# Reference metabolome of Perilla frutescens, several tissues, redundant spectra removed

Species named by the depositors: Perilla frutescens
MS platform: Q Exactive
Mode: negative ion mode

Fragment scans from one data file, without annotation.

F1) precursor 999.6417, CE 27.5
# big peaks (>50%)
485.327
# mid-size peaks (10-50%)
455.316, 486.330
# small peaks (<10%)
456.320

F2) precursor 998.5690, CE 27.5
# big peaks (>50%)
70.375
# mid-size peaks (10-50%)
74.532, 95.880, 101.737, 112.471, 162.766, 177.552, 652.470

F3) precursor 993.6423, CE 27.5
# big peaks (>50%)
485.327, 993.643
# small peaks (<10%)
83.050, 467.316, 486.331

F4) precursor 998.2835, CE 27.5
# big peaks (>50%)
564.199
# mid-size peaks (10-50%)
134.061, 281.093, 293.093, 488.183, 520.209, 532.173, 565.203
# small peaks (<10%)
161.024, 533.178

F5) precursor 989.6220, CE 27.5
# big peaks (>50%)
469.332
# mid-size peaks (10-50%)
249.186, 470.335, 485.327
# small peaks (<10%)
406.287, 423.327, 503.339, 513.322

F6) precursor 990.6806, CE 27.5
# big peaks (>50%)
471.348
# mid-size peaks (10-50%)
279.233, 453.337, 504.310
# small peaks (<10%)
78.959, 472.351, 505.312

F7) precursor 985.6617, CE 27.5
# big peaks (>50%)
471.348
# mid-size peaks (10-50%)
472.351

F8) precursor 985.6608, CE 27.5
# big peaks (>50%)
471.348
# mid-size peaks (10-50%)
472.351
# small peaks (<10%)
470.336

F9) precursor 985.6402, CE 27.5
# big peaks (>50%)
501.322
# mid-size peaks (10-50%)
409.311, 502.325
# small peaks (<10%)
453.301, 471.312

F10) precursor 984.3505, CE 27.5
# big peaks (>50%)
163.040
# mid-size peaks (10-50%)
119.050, 143.050, 145.030, 161.025, 187.040, 482.146
# small peaks (<10%)
71.014, 117.035, 135.046

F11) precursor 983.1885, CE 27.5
# big peaks (>50%)
339.051
# mid-size peaks (10-50%)
109.030, 161.024, 229.014, 267.066, 295.061
# small peaks (<10%)
147.045, 159.045, 277.051, 340.054

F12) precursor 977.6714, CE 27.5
# big peaks (>50%)
503.338
# mid-size peaks (10-50%)
504.341
# small peaks (<10%)
441.337, 485.327

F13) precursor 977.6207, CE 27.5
# big peaks (>50%)
327.217
# mid-size peaks (10-50%)
211.134, 229.144
# small peaks (<10%)
171.103, 179.035, 328.221

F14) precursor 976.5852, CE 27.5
# big peaks (>50%)
70.167
# mid-size peaks (10-50%)
89.548, 90.906, 116.307, 162.371, 227.644, 243.987

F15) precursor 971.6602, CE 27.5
# big peaks (>50%)
483.312
# mid-size peaks (10-50%)
453.301, 484.315, 487.343

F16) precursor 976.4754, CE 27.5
# big peaks (>50%)
469.334, 470.334
# mid-size peaks (10-50%)
75.009, 133.030, 135.045, 161.025, 488.346, 489.353, 503.333, 809.692

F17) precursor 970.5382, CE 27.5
# big peaks (>50%)
137.879, 410.292, 535.505, 600.637, 610.049

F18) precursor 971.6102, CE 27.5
# big peaks (>50%)
485.327
# mid-size peaks (10-50%)
249.186, 486.331

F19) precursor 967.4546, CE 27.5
# big peaks (>50%)
471.348
# mid-size peaks (10-50%)
101.024, 472.351
# small peaks (<10%)
71.014, 73.030

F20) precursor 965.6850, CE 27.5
# big peaks (>50%)
471.348, 965.686
# mid-size peaks (10-50%)
472.351

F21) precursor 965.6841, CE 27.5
# big peaks (>50%)
471.348, 965.685
# mid-size peaks (10-50%)
472.352

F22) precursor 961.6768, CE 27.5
# big peaks (>50%)
487.343
# mid-size peaks (10-50%)
488.346

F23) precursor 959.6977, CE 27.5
# big peaks (>50%)
471.348
# mid-size peaks (10-50%)
472.351

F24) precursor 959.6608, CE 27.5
# big peaks (>50%)
487.343
# mid-size peaks (10-50%)
488.346
# small peaks (<10%)
469.332

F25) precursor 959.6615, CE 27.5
# big peaks (>50%)
485.327
# mid-size peaks (10-50%)
486.331
# small peaks (<10%)
467.316

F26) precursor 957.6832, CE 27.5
# big peaks (>50%)
471.348
# mid-size peaks (10-50%)
472.351
# small peaks (<10%)
485.327

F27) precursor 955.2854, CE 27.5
# big peaks (>50%)
339.051
# mid-size peaks (10-50%)
109.030, 135.045, 147.045, 161.024, 229.014, 267.066, 269.046, 295.061, 313.072

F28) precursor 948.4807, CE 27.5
# big peaks (>50%)
471.348, 472.353, 473.354, 474.356
# mid-size peaks (10-50%)
99.095, 209.119, 239.970, 360.943, 475.362, 832.135

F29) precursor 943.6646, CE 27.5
# big peaks (>50%)
487.343
# mid-size peaks (10-50%)
471.348, 488.347
# small peaks (<10%)
469.333

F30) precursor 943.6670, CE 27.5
# big peaks (>50%)
485.327
# mid-size peaks (10-50%)
455.317, 486.331

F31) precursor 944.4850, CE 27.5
# big peaks (>50%)
116.928
# mid-size peaks (10-50%)
263.189, 398.219, 613.296

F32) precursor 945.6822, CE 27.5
# big peaks (>50%)
487.343
# mid-size peaks (10-50%)
488.346

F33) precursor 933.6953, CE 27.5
# big peaks (>50%)
455.353, 933.695
# mid-size peaks (10-50%)
456.356

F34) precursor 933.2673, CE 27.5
# big peaks (>50%)
285.040, 461.073
# small peaks (<10%)
133.030, 286.044, 462.076

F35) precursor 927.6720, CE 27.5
# big peaks (>50%)
469.332
# mid-size peaks (10-50%)
470.336

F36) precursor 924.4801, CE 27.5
# big peaks (>50%)
116.928, 233.016, 293.210, 371.159, 401.086, 634.821, 725.860

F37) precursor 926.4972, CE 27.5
# big peaks (>50%)
116.929, 453.334, 471.348
# mid-size peaks (10-50%)
697.193

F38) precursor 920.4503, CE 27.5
# big peaks (>50%)
201.113
# mid-size peaks (10-50%)
71.014, 73.029, 116.928, 133.029, 135.937, 161.025, 216.219

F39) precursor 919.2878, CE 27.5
# big peaks (>50%)
285.040, 447.093
# mid-size peaks (10-50%)
367.176, 427.197, 448.096
# small peaks (<10%)
133.030, 151.004, 153.092, 284.033, 286.044

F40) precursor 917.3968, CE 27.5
# big peaks (>50%)
161.024
# mid-size peaks (10-50%)
133.030, 313.072
# small peaks (<10%)
151.040, 162.028, 499.307

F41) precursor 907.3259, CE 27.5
# big peaks (>50%)
651.246, 683.272
# mid-size peaks (10-50%)
134.061, 213.103, 239.119, 285.125, 400.166, 607.256, 652.250, 684.275

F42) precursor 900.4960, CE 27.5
# big peaks (>50%)
116.929, 381.139, 681.507, 725.584, 774.910

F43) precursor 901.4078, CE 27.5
# big peaks (>50%)
148.053, 163.076
# mid-size peaks (10-50%)
327.217
# small peaks (<10%)
149.056, 164.080

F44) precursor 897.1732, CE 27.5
# big peaks (>50%)
285.040, 461.072
# mid-size peaks (10-50%)
435.093
# small peaks (<10%)
108.022, 133.029, 152.012, 286.044, 462.076

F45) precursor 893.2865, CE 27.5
# big peaks (>50%)
135.045, 179.035
# mid-size peaks (10-50%)
161.024, 267.066, 311.056, 341.066
# small peaks (<10%)
133.030, 149.025, 180.038, 491.098

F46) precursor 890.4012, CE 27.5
# big peaks (>50%)
61.988

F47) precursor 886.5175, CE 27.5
# big peaks (>50%)
61.988

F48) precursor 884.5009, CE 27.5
# big peaks (>50%)
61.988

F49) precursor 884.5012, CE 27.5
# big peaks (>50%)
61.988

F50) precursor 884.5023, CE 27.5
# big peaks (>50%)
61.988

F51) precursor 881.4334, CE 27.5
# big peaks (>50%)
145.030, 633.380
# mid-size peaks (10-50%)
117.035, 119.050, 634.382, 837.445, 838.444
# small peaks (<10%)
61.988, 163.040, 487.342

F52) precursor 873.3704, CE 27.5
# big peaks (>50%)
269.045, 499.307
# mid-size peaks (10-50%)
403.264, 437.306, 455.317, 469.296, 500.309, 517.317
# small peaks (<10%)
117.035, 270.049

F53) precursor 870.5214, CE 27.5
# big peaks (>50%)
61.988

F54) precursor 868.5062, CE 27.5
# big peaks (>50%)
61.988

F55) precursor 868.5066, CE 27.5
# big peaks (>50%)
61.988

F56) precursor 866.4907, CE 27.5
# big peaks (>50%)
61.988

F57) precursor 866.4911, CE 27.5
# big peaks (>50%)
61.988

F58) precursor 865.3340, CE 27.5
# big peaks (>50%)
179.071
# mid-size peaks (10-50%)
146.037, 161.061, 164.048
# small peaks (<10%)
180.075

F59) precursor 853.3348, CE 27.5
# big peaks (>50%)
415.124
# mid-size peaks (10-50%)
108.022, 109.030, 152.012, 153.019, 416.128
# small peaks (<10%)
167.035, 315.071, 357.084

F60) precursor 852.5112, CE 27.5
# big peaks (>50%)
61.988

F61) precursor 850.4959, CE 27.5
# big peaks (>50%)
61.988

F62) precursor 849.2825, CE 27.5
# big peaks (>50%)
285.040, 461.072
# mid-size peaks (10-50%)
286.044
# small peaks (<10%)
133.029, 462.076

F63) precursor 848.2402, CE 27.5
# big peaks (>50%)
109.030, 357.061
# mid-size peaks (10-50%)
159.045, 203.035, 269.082, 313.072
# small peaks (<10%)
133.030, 135.045, 147.045, 358.065

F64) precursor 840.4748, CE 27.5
# big peaks (>50%)
61.988

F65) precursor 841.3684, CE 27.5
# big peaks (>50%)
116.929
# mid-size peaks (10-50%)
61.988, 99.926
# small peaks (<10%)
117.929

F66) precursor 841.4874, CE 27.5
# big peaks (>50%)
61.988
# mid-size peaks (10-50%)
277.216, 309.206, 841.490
# small peaks (<10%)
235.081, 253.091, 463.370, 671.459, 777.168, 835.597

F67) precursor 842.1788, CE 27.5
# big peaks (>50%)
285.040
# mid-size peaks (10-50%)
286.044, 461.073
# small peaks (<10%)
59.014, 133.030, 462.076

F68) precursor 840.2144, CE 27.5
# big peaks (>50%)
161.024
# mid-size peaks (10-50%)
119.050, 133.030, 163.040, 313.072
# small peaks (<10%)
143.050, 145.030, 162.028, 187.040, 482.145

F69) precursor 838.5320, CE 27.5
# big peaks (>50%)
61.988

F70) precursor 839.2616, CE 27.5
# big peaks (>50%)
59.014, 148.053, 163.076, 164.048, 179.071
# mid-size peaks (10-50%)
383.134
# small peaks (<10%)
149.056, 165.051, 180.075, 203.056

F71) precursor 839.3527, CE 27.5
# big peaks (>50%)
116.929
# mid-size peaks (10-50%)
99.926
# small peaks (<10%)
117.929

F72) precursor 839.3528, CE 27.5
# big peaks (>50%)
116.929
# mid-size peaks (10-50%)
99.926
# small peaks (<10%)
117.929

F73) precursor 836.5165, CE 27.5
# big peaks (>50%)
61.988

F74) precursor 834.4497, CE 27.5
# big peaks (>50%)
61.988

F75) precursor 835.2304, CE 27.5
# big peaks (>50%)
109.030, 357.061
# mid-size peaks (10-50%)
159.045, 203.035, 269.082, 313.072
# small peaks (<10%)
135.045, 147.045, 175.040, 358.065

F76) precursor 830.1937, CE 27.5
# big peaks (>50%)
161.024
# mid-size peaks (10-50%)
61.988, 72.993, 133.030, 135.045, 151.040, 178.027, 179.035, 311.056, 455.135

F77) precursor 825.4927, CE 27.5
# big peaks (>50%)
61.988
# mid-size peaks (10-50%)
748.934
# small peaks (<10%)
144.111, 584.454, 813.786

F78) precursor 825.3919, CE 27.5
# big peaks (>50%)
88.988
# mid-size peaks (10-50%)
60.993, 487.343
# small peaks (<10%)
59.014

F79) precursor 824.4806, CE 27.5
# big peaks (>50%)
61.988

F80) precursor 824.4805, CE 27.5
# big peaks (>50%)
61.988

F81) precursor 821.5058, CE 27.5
# big peaks (>50%)
61.988, 249.186, 293.212
# mid-size peaks (10-50%)
59.014, 253.093, 275.201, 277.217, 294.216
# small peaks (<10%)
195.139, 250.188

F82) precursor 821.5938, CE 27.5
# big peaks (>50%)
469.332
# mid-size peaks (10-50%)
61.988, 470.335
# small peaks (<10%)
293.212

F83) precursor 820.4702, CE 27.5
# big peaks (>50%)
61.988

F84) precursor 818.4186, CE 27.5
# big peaks (>50%)
61.988

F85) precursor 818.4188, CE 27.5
# big peaks (>50%)
61.988

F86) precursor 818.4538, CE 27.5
# big peaks (>50%)
61.988

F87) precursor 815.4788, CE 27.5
# big peaks (>50%)
209.118, 277.217
# mid-size peaks (10-50%)
227.129, 278.220
# small peaks (<10%)
59.014, 61.988, 71.014, 78.959, 210.122, 253.093

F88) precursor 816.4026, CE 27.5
# big peaks (>50%)
61.988

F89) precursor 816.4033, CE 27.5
# big peaks (>50%)
61.988
# small peaks (<10%)
59.014

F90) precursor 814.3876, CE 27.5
# big peaks (>50%)
61.988

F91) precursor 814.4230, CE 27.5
# big peaks (>50%)
61.988

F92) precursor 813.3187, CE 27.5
# big peaks (>50%)
146.037, 161.061, 179.071
# small peaks (<10%)
147.041, 164.048, 180.075

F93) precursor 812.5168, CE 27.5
# big peaks (>50%)
61.988

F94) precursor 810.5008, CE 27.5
# big peaks (>50%)
61.988

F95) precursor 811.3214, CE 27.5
# big peaks (>50%)
116.929
# mid-size peaks (10-50%)
99.926
# small peaks (<10%)
117.929

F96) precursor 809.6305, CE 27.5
# big peaks (>50%)
455.353
# mid-size peaks (10-50%)
456.356
# small peaks (<10%)
61.988

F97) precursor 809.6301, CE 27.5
# big peaks (>50%)
455.353
# mid-size peaks (10-50%)
456.356
# small peaks (<10%)
61.988

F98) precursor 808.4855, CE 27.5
# big peaks (>50%)
61.988

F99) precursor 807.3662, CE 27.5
# big peaks (>50%)
59.014
# small peaks (<10%)
71.014, 101.024

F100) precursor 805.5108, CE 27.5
# big peaks (>50%)
293.212
# mid-size peaks (10-50%)
253.093, 294.215
# small peaks (<10%)
195.139, 223.134, 275.201

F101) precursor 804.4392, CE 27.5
# big peaks (>50%)
61.988

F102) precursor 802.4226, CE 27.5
# big peaks (>50%)
61.988

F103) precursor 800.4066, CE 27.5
# big peaks (>50%)
61.988

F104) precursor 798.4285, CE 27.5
# big peaks (>50%)
61.988

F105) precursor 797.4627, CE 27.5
# big peaks (>50%)
61.988, 80.965
# mid-size peaks (10-50%)
79.957, 94.981, 156.100, 164.987, 225.007, 249.187, 281.713, 531.994

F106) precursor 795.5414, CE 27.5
# big peaks (>50%)
309.207, 485.327
# mid-size peaks (10-50%)
291.197, 310.210, 486.330
# small peaks (<10%)
59.014, 61.988, 195.139, 221.155, 467.316

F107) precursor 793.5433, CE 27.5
# big peaks (>50%)
61.988

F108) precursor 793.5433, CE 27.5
# big peaks (>50%)
61.988

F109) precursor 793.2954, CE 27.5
# big peaks (>50%)
116.929
# mid-size peaks (10-50%)
99.926
# small peaks (<10%)
61.988, 117.019, 117.929

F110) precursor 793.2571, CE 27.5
# big peaks (>50%)
133.066
# mid-size peaks (10-50%)
148.053, 163.077
# small peaks (<10%)
59.014, 134.069

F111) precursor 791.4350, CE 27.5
# big peaks (>50%)
61.988, 209.118, 277.217
# mid-size peaks (10-50%)
59.053, 227.128, 253.093, 278.219, 469.333, 643.411, 791.440

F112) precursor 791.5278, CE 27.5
# big peaks (>50%)
61.988

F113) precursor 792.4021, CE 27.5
# big peaks (>50%)
61.988
# small peaks (<10%)
161.024

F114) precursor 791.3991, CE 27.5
# big peaks (>50%)
487.343
# mid-size peaks (10-50%)
61.988, 209.118, 309.207, 469.331
# small peaks (<10%)
59.014, 161.025, 253.092, 791.402

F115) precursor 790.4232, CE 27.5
# big peaks (>50%)
61.988

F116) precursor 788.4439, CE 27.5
# big peaks (>50%)
61.988

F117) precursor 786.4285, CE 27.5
# big peaks (>50%)
61.988

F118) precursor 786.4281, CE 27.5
# big peaks (>50%)
61.988
